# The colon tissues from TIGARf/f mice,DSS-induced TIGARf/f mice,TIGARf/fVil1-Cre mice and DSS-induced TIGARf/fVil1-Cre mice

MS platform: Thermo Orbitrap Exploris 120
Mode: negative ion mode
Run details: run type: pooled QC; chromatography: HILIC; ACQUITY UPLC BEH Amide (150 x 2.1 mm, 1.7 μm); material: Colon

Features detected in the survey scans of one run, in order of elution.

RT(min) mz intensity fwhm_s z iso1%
4.62 144.032 1.5e5 9 - -
4.62 217.850 1.5e5 2 - -
4.62 186.864 1.4e5 5 - -
4.62 220.845 1.4e5 3 - -
4.62 299.866 1.3e5 3 - -
4.62 222.842 1.2e5 3 - -
4.62 177.845 1.0e5 2 - -
4.62 101.061 9.8e4 3 - -
4.63 144.866 6.5e5 4 - -
4.63 192.856 5.1e5 4 - -
4.63 146.863 5.0e5 4 - -
4.63 217.878 2.7e5 3 - -
4.63 245.879 1.9e5 3 - -
4.63 297.869 1.3e5 3 - -
4.63 212.786 1.3e5 5 - -
4.63 262.892 1.1e5 3 - -
4.64 171.885 3.2e5 4 - -
4.64 244.897 2.1e5 3 - -
4.64 203.845 1.2e5 4 - -
4.65 201.848 8.0e5 5 - -
4.65 216.781 2.3e5 5 - -
4.65 125.900 1.4e5 48 - -
4.65 187.861 1.1e5 5 - -
4.65 198.904 1.1e5 3 - -
4.66 214.783 2.2e5 5 - -
4.66 190.051 1.1e5 2 - -
4.66 168.829 1.1e5 3 - -
4.66 168.846 9.9e4 4 - -
4.66 170.823 1.5e5 3 - -
4.66 172.821 1.2e5 3 - -
4.66 218.778 1.1e5 5 - -
4.66 168.827 1.1e5 6 - -
4.67 524.299 5.6e5 3 1 27
4.68 245.012 4.1e5 2 - -
4.70 152.002 5.3e5 4 - -
4.70 243.160 1.5e5 2 - -
4.70 522.284 1.1e5 4 - -
4.71 160.007 1.2e6 3 - -
4.71 244.985 8.1e5 3 - -
4.71 189.067 7.7e5 2 - -
4.71 222.135 4.2e5 2 - -
4.71 213.017 4.1e5 3 - -
4.71 129.019 4.1e5 4 - -
4.71 211.929 3.1e5 4 - -
4.71 188.083 3.0e5 2 - -
4.71 219.978 2.8e5 23 - -
4.71 116.973 2.5e5 24 - -
4.71 122.976 2.1e5 4 - -
4.71 177.041 1.8e5 3 - -
4.71 238.948 1.8e5 3 - -
4.71 99.009 1.8e5 23 - -
4.71 191.020 1.7e5 3 - -
4.71 86.025 1.6e5 4 - -
4.71 227.044 1.6e5 3 - -
4.71 116.018 1.5e5 3 - -
4.71 72.993 1.5e5 4 - -
4.71 117.019 1.4e5 5 - -
4.71 215.014 1.4e5 3 - -
4.71 191.067 1.3e5 4 - -
4.71 498.355 1.1e5 3 - -
4.71 213.926 1.0e5 4 - -
4.72 70.030 3.8e5 3 - -
4.72 118.993 3.9e5 5 - -
4.72 123.902 2.7e5 21 - -
4.72 255.026 2.4e5 2 - -
4.72 219.007 1.3e5 25 - -
4.72 368.223 1.2e5 61 - -
4.72 142.999 1.0e5 5 - -
4.73 145.027 2.2e5 3 - -
4.73 121.016 1.0e5 3 - -
4.73 295.871 1.0e5 3 - -
4.74 93.021 8.5e5 4 - -
4.74 160.038 2.1e5 3 - -
4.74 80.002 1.7e5 3 - -
4.74 144.032 1.3e5 3 - -
4.74 222.953 1.2e5 33 - -
4.74 136.892 1.2e5 10 - -
4.75 167.837 3.3e5 6 - -
4.75 146.035 1.5e5 3 - -
4.75 172.819 1.2e5 5 - -
4.75 161.022 1.1e5 3 - -
4.75 133.027 1.1e5 3 - -
4.75 456.995 1.1e5 23 - -
4.75 118.016 1.1e5 3 - -
4.76 209.949 9.3e5 2 - -
4.76 243.899 5.2e5 2 - -
4.76 163.840 4.9e5 5 - -
4.76 165.837 4.8e5 5 - -
4.76 169.834 4.6e5 6 - -
4.76 197.808 4.6e5 2 - -
4.76 175.828 4.2e5 12 - -
4.76 160.842 3.5e5 5 - -
4.76 255.822 3.5e5 2 - -
4.76 257.819 3.3e5 2 - -
4.76 162.839 3.0e5 5 - -
4.76 199.805 2.7e5 3 - -
4.76 195.811 2.5e5 3 - -
4.76 261.892 2.5e5 2 - -
4.76 219.845 2.5e5 3 - -
4.76 153.869 2.3e5 5 - -
4.76 190.859 2.3e5 5 - -
4.76 144.866 2.2e5 6 - -
4.76 245.895 2.1e5 2 - -
4.76 155.866 1.7e5 5 - -
4.76 146.863 1.4e5 6 - -
4.76 216.880 1.2e5 3 - -
4.76 171.885 1.2e5 4 - -
4.76 203.845 1.0e5 12 - -
4.77 116.929 3.0e5 16 - -
4.77 217.961 2.1e5 23 - -
4.77 178.823 1.9e5 11 - -
4.77 192.856 1.4e5 6 - -
4.78 201.848 6.8e5 13 - -
4.78 134.895 4.1e5 9 - -
4.78 172.821 1.3e5 10 - -
4.79 396.218 2.4e5 59 - -
4.79 203.023 2.3e5 25 - -
4.79 218.922 1.4e5 24 - -
4.79 218.778 1.3e5 10 - -
4.80 374.992 2.8e5 24 1 15
4.80 216.781 2.6e5 12 - -
4.80 212.786 1.4e5 12 - -
4.82 118.993 3.6e5 9 - -
4.83 145.027 2.3e5 3 - -
4.83 160.038 2.1e5 3 - -
4.83 192.881 1.5e5 18 - -
4.83 146.035 1.4e5 3 - -
4.83 144.032 1.2e5 3 - -
4.83 118.016 1.1e5 4 - -
4.83 119.024 1.0e5 5 - -
4.83 133.027 9.9e4 3 - -
4.84 299.006 6.1e5 24 - -
4.84 119.947 4.6e5 10 - -
4.84 214.783 2.9e5 13 - -
4.84 80.002 1.6e5 3 - -
4.84 216.925 1.4e5 25 - -
4.84 359.014 1.1e5 24 - -
4.84 161.022 1.1e5 3 - -
4.86 248.973 1.3e5 59 - -
4.86 387.026 1.2e5 19 - -
4.87 381.009 2.5e5 22 - -
4.87 220.996 2.2e5 25 - -
4.87 314.019 1.0e5 4 - -
4.88 283.029 1.6e5 20 - -
4.88 296.008 1.2e5 3 - -
4.88 170.826 1.0e5 4 - -
4.89 194.878 1.7e5 17 - -
4.89 151.061 1.0e5 3 - -
4.90 189.067 3.3e5 9 1 11
4.90 223.020 2.0e5 21 - -
4.91 116.929 3.3e5 11 - -
4.92 158.939 5.3e5 24 - -
4.92 159.939 1.1e5 17 - -
4.93 242.078 8.4e5 2 1 9
4.93 305.023 2.3e5 19 - -
4.93 145.027 1.9e5 3 - -
4.93 160.038 1.8e5 3 - -
4.93 109.041 1.8e5 3 - -
4.93 80.002 1.3e5 3 - -
4.93 118.016 1.0e5 3 - -
4.93 161.022 1.0e5 3 - -
4.93 184.010 1.6e5 24 - -
4.93 463.012 1.5e5 21 - -
4.93 176.843 1.4e5 42 - -
4.93 127.001 1.1e5 24 - -
4.94 188.083 2.0e5 10 1 12
4.95 185.043 8.9e5 3 - -
4.95 188.020 3.7e5 28 - -
4.95 261.029 3.2e5 2 - -
4.95 229.069 2.7e5 2 - -
4.95 238.904 1.5e5 3 - -
4.95 200.930 1.4e5 3 - -
4.95 202.927 1.3e5 2 - -
4.95 160.999 1.3e5 3 - -
4.95 236.907 1.2e5 2 - -
4.95 240.902 1.1e5 2 - -
4.95 343.031 1.0e5 2 - -
4.97 143.991 3.2e5 19 - -
4.98 243.062 3.5e5 3 - -
4.99 226.886 1.1e5 5 - -
5.00 188.911 5.4e5 6 - -
5.00 71.014 3.7e5 3 - -
5.00 190.910 2.4e5 6 - -
5.00 224.888 1.6e5 6 - -
5.00 222.891 1.5e5 5 - -
5.00 127.957 1.4e5 5 - -
5.00 172.947 1.1e5 5 - -
5.00 178.843 1.0e5 23 - -
5.00 222.969 1.0e5 6 - -
5.01 84.991 4.4e5 5 - -
5.01 146.983 3.2e5 6 - -
5.01 171.015 3.2e5 6 - -
5.01 145.027 2.7e5 3 - -
5.01 204.965 2.6e5 6 - -
5.01 160.038 2.6e5 4 - -
5.01 135.042 2.6e5 3 - -
5.01 261.047 2.2e5 4 - -
5.01 114.025 1.7e5 3 - -
5.01 133.027 1.5e5 4 - -
5.01 425.065 1.3e5 2 - -
5.01 118.016 1.2e5 4 - -
5.01 471.041 1.1e5 3 - -
5.01 129.019 1.1e5 3 - -
5.01 206.961 1.1e5 6 - -
5.01 119.024 1.1e5 5 - -
5.01 157.039 1.0e5 3 - -
5.01 136.026 1.0e5 6 - -
5.01 205.003 9.9e4 4 - -
5.02 277.024 1.1e6 3 1 10
5.02 93.021 1.0e6 4 - -
5.02 115.021 8.9e5 3 - -
5.02 307.035 6.6e5 3 - -
5.02 217.012 4.6e5 4 - -
5.02 389.037 4.0e5 3 - -
5.02 96.020 3.7e5 4 - -
5.02 313.052 3.7e5 3 - -
5.02 199.978 3.1e5 5 - -
5.02 80.002 2.6e5 4 - -
5.02 241.974 2.4e5 5 - -
5.02 395.054 2.0e5 3 - -
5.02 146.035 1.9e5 4 - -
5.02 121.016 1.9e5 4 - -
5.02 291.057 1.6e5 3 - -
5.02 501.051 1.6e5 2 - -
5.02 419.048 1.5e5 3 - -
5.02 144.032 1.5e5 4 - -
5.02 148.980 1.5e5 4 - -
5.02 203.074 1.4e5 6 - -
5.02 117.020 1.2e5 6 - -
5.02 108.032 1.1e5 4 - -
5.02 346.989 1.1e5 3 - -
5.02 79.018 1.0e5 3 - -
5.02 250.976 9.9e4 5 - -
5.03 203.087 6.3e5 6 - -
5.03 73.029 4.5e5 2 - -
5.03 359.027 2.4e5 4 - -
5.03 210.959 2.0e5 5 - -
5.03 109.016 1.6e5 4 - -
5.03 161.022 1.5e5 7 - -
5.03 214.955 1.2e5 4 - -
5.03 245.966 1.1e5 3 - -
5.03 216.082 1.1e5 3 - -
5.04 155.952 5.2e5 4 - -
5.04 99.926 3.4e5 5 - -
5.04 257.984 3.0e5 4 - -
5.04 225.958 2.9e5 4 - -
5.04 205.963 2.7e5 6 - -
5.04 174.962 1.8e5 4 - -
5.04 212.956 1.4e5 4 - -
5.04 86.000 1.2e5 51 - -
5.04 189.976 1.1e5 6 - -
5.05 231.036 1.1e5 6 - -
5.05 249.988 1.0e5 6 - -
5.05 310.114 1.0e5 7 - -
5.05 120.020 1.0e5 5 - -
5.06 329.017 2.4e5 6 - -
5.06 110.061 2.1e5 3 - -
5.07 174.829 8.6e5 2 - -
5.07 176.826 2.5e5 4 - -
5.08 184.062 3.9e5 7 - -
5.08 312.130 3.3e5 2 - -
5.08 119.035 3.1e5 9 - -
5.08 348.104 2.7e5 6 - -
5.08 124.040 2.4e5 7 - -
5.08 426.082 2.1e5 6 1 17
5.08 344.017 1.3e5 6 - -
5.08 323.073 1.1e5 15 - -
5.08 227.950 1.1e5 30 - -
5.09 222.098 7.2e5 3 1 11
5.09 258.075 4.1e5 3 - -
5.09 152.072 2.2e5 7 - -
5.09 285.094 1.9e5 3 - -
5.09 279.062 1.5e5 2 - -
5.09 260.071 1.4e5 2 - -
5.09 140.072 1.3e5 7 - -
5.09 342.019 1.1e5 7 - -
5.09 166.051 1.1e5 6 - -
5.10 164.072 5.1e5 6 1 10
5.10 210.038 2.8e5 3 - -
5.10 254.034 2.4e5 4 - -
5.10 145.027 2.1e5 4 - -
5.10 321.130 1.9e5 3 - -
5.10 80.002 1.8e5 4 - -
5.11 256.014 1.9e5 4 - -
5.11 282.084 1.0e5 9 - -
5.12 183.002 9.9e5 6 1 5
5.12 180.028 6.4e5 5 1 7
5.12 219.039 4.0e5 3 - -
5.12 142.999 1.6e5 12 - -
5.12 320.099 1.2e5 5 - -
5.13 221.067 3.7e5 7 1 11
5.13 381.008 2.5e5 28 1 16
5.13 125.024 1.9e5 8 - -
5.13 463.011 1.5e5 27 - -
5.13 192.959 1.5e5 20 - -
5.13 387.026 1.5e5 29 - -
5.13 216.925 1.3e5 25 - -
5.13 198.976 1.2e5 9 - -
5.13 160.038 2.1e5 4 - -
5.13 184.010 1.4e5 28 - -
5.13 118.016 1.2e5 4 - -
5.13 159.042 1.0e5 10 - -
5.14 284.062 1.1e5 6 - -
5.14 118.970 9.9e4 30 - -
5.16 130.087 7.2e5 5 1 6
5.16 212.090 1.6e5 4 - -
5.16 347.109 1.3e5 12 - -
5.17 116.973 2.4e5 30 - -
5.18 357.061 6.2e5 2 - -
5.18 305.023 3.3e5 30 - -
5.18 379.043 1.7e5 2 - -
5.19 254.034 2.3e5 3 - -
5.19 168.836 1.9e5 3 - -
5.19 145.027 1.8e5 3 - -
5.19 100.004 1.6e5 8 - -
5.19 160.038 1.6e5 3 - -
5.19 118.016 9.9e4 4 - -
5.22 202.987 1.3e5 28 - -
5.23 189.040 7.3e5 3 1 9
5.23 129.019 2.6e5 5 - -
5.24 119.017 3.4e5 14 - -
5.24 112.923 2.9e5 30 - -
5.25 170.833 3.4e5 3 - -
5.25 218.958 2.5e5 29 - -
5.25 168.836 2.2e5 3 - -
5.25 172.830 1.6e5 4 - -
5.26 158.939 5.8e5 30 - -
5.26 282.084 5.1e5 3 - -
5.26 118.993 3.8e5 39 - -
5.26 116.929 2.6e5 10 - -
5.26 223.954 2.4e5 29 - -
5.26 225.951 1.5e5 29 - -
5.26 218.922 1.1e5 26 - -
5.27 218.006 6.6e5 30 - -
5.27 130.051 6.0e5 2 - -
5.27 352.124 3.7e5 4 - -
5.27 75.009 3.6e5 5 - -
5.27 88.040 3.2e5 2 - -
5.27 174.992 3.0e5 29 - -
5.27 155.010 1.6e5 3 - -
5.27 215.028 1.4e5 2 - -
5.27 256.059 1.3e5 13 - -
5.28 111.020 6.9e5 4 - -
5.28 287.994 4.8e5 12 1 14
5.28 117.019 3.2e5 4 - -
5.28 177.040 3.2e5 4 - -
5.28 99.009 3.1e5 4 - -
5.28 203.023 2.6e5 30 - -
5.28 84.009 1.8e5 5 - -
5.28 176.002 1.8e5 3 - -
5.28 72.993 1.7e5 8 - -
5.28 147.030 1.5e5 4 - -
5.28 276.073 1.4e5 4 - -
5.28 487.237 1.2e5 2 - -
5.28 310.114 1.1e5 4 - -
5.29 119.017 5.2e5 11 - -
5.29 174.002 3.8e5 5 - -
5.29 213.017 2.7e5 9 - -
5.29 71.014 2.4e5 8 - -
5.29 219.978 2.0e5 28 - -
5.29 221.031 2.0e5 5 - -
5.29 196.994 1.8e5 21 - -
5.29 159.030 1.8e5 4 - -
5.29 267.073 1.6e5 4 - -
5.29 211.929 1.5e5 7 - -
5.29 238.948 1.2e5 7 - -
5.30 120.032 1.1e6 4 - -
5.30 160.038 1.8e5 4 - -
5.30 169.062 1.5e5 2 - -
5.31 130.087 6.5e5 4 1 6
5.31 145.027 1.8e5 4 - -
5.31 191.984 1.1e5 27 - -
5.32 242.967 6.4e5 45 - -
5.32 116.035 4.3e5 2 - -
5.32 478.986 1.6e5 28 - -
5.33 236.971 6.0e5 29 - -
5.33 244.965 4.2e5 47 - -
5.33 83.025 1.9e5 37 - -
5.33 231.978 1.4e5 53 - -
5.33 101.981 1.1e5 27 - -
5.34 222.098 6.0e5 3 1 9
5.34 258.075 2.2e5 3 - -
5.34 232.975 2.0e5 29 - -
5.34 224.056 1.1e5 7 - -
5.36 299.006 7.7e5 29 - -
5.36 283.029 1.9e5 26 1 18
5.37 101.024 2.7e5 2 - -
5.38 88.040 2.7e5 2 - -
5.38 300.106 1.4e5 2 - -
5.38 303.081 1.3e5 2 - -
5.39 396.982 1.5e5 26 - -
5.40 120.032 1.1e6 3 - -
5.40 143.991 6.0e5 30 - -
5.40 302.055 4.2e5 3 - -
5.40 317.977 1.1e5 27 - -
5.40 291.989 1.0e5 25 - -
5.41 202.026 1.9e5 29 - -
5.41 238.969 9.8e4 53 - -
5.42 165.034 8.0e5 2 - -
5.42 221.067 6.6e5 5 1 9
